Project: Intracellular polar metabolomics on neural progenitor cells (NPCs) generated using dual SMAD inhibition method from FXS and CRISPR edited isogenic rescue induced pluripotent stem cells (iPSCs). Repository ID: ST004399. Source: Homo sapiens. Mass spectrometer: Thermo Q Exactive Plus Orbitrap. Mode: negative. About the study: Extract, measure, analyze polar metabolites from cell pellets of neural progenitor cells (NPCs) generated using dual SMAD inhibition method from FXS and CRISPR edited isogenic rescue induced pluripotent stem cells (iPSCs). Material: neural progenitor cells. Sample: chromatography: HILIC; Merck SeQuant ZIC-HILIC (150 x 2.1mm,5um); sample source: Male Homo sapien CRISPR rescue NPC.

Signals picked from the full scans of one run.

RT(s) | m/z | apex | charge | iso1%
149 | 135.019 | 3.4e5 | - | -
149 | 158.071 | 3.4e5 | - | -
149 | 174.066 | 3.2e5 | - | -
149 | 115.029 | 3.1e5 | - | -
149 | 191.093 | 3.0e5 | - | -
149 | 251.105 | 2.9e5 | - | -
149 | 199.073 | 2.9e5 | - | -
149 | 204.088 | 2.7e5 | - | -
149 | 169.051 | 2.7e5 | - | -
149 | 176.082 | 2.7e5 | - | -
149 | 322.801 | 2.6e5 | - | -
149 | 178.061 | 2.6e5 | - | -
149 | 255.100 | 2.6e5 | - | -
149 | 158.035 | 2.5e5 | - | -
149 | 243.100 | 2.5e5 | - | -
149 | 239.105 | 2.4e5 | - | -
149 | 168.040 | 2.3e5 | - | -
149 | 230.104 | 2.3e5 | - | -
149 | 153.041 | 2.2e5 | - | -
149 | 180.077 | 2.0e5 | - | -
149 | 167.057 | 2.0e5 | - | -
149 | 108.044 | 1.9e5 | - | -
149 | 226.073 | 1.9e5 | - | -
149 | 197.082 | 1.8e5 | - | -
149 | 153.030 | 1.8e5 | - | -
149 | 227.105 | 1.8e5 | - | -
149 | 257.116 | 1.7e5 | - | -
149 | 201.089 | 1.7e5 | - | -
149 | 213.077 | 1.6e5 | - | -
149 | 162.886 | 1.5e5 | - | -
149 | 328.793 | 1.5e5 | - | -
149 | 269.116 | 1.4e5 | - | -
149 | 126.055 | 1.4e5 | - | -
149 | 219.088 | 1.4e5 | - | -
149 | 146.024 | 1.3e5 | - | -
149 | 241.120 | 1.3e5 | - | -
149 | 249.089 | 1.3e5 | - | -
149 | 258.100 | 1.2e5 | - | -
149 | 218.104 | 1.2e5 | - | -
149 | 240.100 | 1.2e5 | - | -
